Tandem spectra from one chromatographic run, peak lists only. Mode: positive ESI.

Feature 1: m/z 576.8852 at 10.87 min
Ion m/z;int (%)
133.0865;5
144.0725;7
166.0909;5
177.1132;6
210.1165;5
377.2142;6
421.2448;5
576.8839;100

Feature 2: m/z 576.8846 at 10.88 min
Ion m/z;int (%)
133.0850;8
144.0769;14
177.1132;10
421.2399;7
576.8839;100

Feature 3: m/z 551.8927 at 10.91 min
Ion m/z;int (%)
102.0682;24
124.0818;27
133.0844;89
134.0892;48
144.0749;54
166.0890;30
177.1100;100
188.1015;23
221.1367;35
333.1856;24
377.2126;23
421.2374;28
465.2637;25
485.3522;29
513.3661;32
523.2706;22

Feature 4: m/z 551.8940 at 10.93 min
Ion m/z;int (%)
131.0686;50
133.0863;100
166.0889;54
177.1114;66
210.1175;58
333.1908;76
377.2186;48
525.2781;64

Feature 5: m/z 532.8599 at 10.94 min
Ion m/z;int (%)
133.0860;21
144.0742;8
166.0891;10
177.1153;10
221.1364;8
377.2174;11
443.2967;7
481.2599;7
525.2819;15
532.8592;100

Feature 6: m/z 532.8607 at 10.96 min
Ion m/z;int (%)
144.0772;7
177.1107;12
377.2164;14
525.2902;15
532.8606;100

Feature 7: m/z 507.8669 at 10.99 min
Ion m/z;int (%)
102.0674;53
133.0863;63
144.0751;97
166.0903;59
177.1118;88
210.1143;95
333.1869;55
377.2145;75
481.2638;100
482.2697;47

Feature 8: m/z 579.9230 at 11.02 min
Ion m/z;int (%)
173.1531;100
486.3455;27

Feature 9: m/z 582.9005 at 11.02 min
Ion m/z;int (%)
173.1546;17
582.9026;100

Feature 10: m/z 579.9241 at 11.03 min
Ion m/z;int (%)
115.1126;41
173.1520;100
175.1293;30
231.1966;24
233.1745;29
429.2765;26
485.3374;22

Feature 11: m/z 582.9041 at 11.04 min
Ion m/z;int (%)
173.1526;6
582.9002;100

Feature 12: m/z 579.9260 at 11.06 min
Ion m/z;int (%)
115.1110;25
117.0923;22
173.1523;100
231.1966;17
311.2212;29
369.2620;21
371.2366;23
429.2864;18
485.3497;17

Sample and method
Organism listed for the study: Homo sapiens
Acquired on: maXis
Health: no asthma
Material: child mattress dust
Dataset: Mattress Dust
MassIVE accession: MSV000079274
